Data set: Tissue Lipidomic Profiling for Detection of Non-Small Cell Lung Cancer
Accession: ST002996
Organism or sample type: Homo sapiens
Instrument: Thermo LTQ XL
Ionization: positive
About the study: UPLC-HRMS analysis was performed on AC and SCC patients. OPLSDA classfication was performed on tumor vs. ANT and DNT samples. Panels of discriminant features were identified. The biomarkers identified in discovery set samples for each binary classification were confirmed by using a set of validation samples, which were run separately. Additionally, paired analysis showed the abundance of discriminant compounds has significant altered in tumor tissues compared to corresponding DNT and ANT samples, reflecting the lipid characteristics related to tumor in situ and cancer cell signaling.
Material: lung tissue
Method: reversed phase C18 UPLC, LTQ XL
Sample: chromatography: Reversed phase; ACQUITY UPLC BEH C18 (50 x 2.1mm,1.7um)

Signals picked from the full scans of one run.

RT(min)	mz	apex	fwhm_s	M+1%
14.09	802.5736	7.0e3	10	41
14.09	813.6575	5.8e3	15	-
14.09	813.7274	5.1e3	13	-
14.09	620.5983	4.8e3	16	51
14.13	772.6239	4.0e4	15	44
14.13	580.5678	1.2e4	13	34
14.13	835.6672	6.9e3	15	33
14.18	776.6191	4.3e4	12	32
14.18	874.6700	3.3e4	15	46
14.18	632.5993	1.7e4	15	38
14.18	664.6233	9.0e3	15	43
14.18	386.3549	5.1e3	47	-
14.22	1354.8976	5.4e4	10	72
14.22	1337.8694	5.0e4	10	67
14.22	1236.0367	3.6e4	14	71
14.22	1312.0694	2.7e4	12	107
14.22	662.5471	1.6e4	14	47
14.22	1307.1136	1.5e4	14	118
14.22	1160.0060	1.4e4	14	78
14.22	798.6389	1.2e4	14	49
14.22	1359.8523	1.1e4	12	82
14.22	1231.0825	7.9e3	10	76
14.22	872.6300	5.9e3	19	-
14.22	650.5740	5.9e3	12	-
14.22	199.1067	5.6e3	17	-
14.22	857.7113	5.6e3	19	74
14.22	1155.0493	5.0e3	12	96
14.22	811.6052	4.7e3	40	-
14.22	607.4710	4.6e3	14	-
14.25	683.5026	5.1e4	12	36
14.25	591.4973	3.3e4	14	30
14.25	805.6813	2.5e4	14	44
14.25	645.5478	6.8e3	12	46
14.25	165.6456	5.8e3	12	-
14.25	358.3689	5.0e3	50	-
14.29	844.6890	3.1e4	12	55
14.29	1186.0212	2.4e4	14	72
14.29	1299.8547	2.4e4	14	77
14.29	662.5982	1.6e4	17	45
14.29	1311.8522	1.5e4	12	90
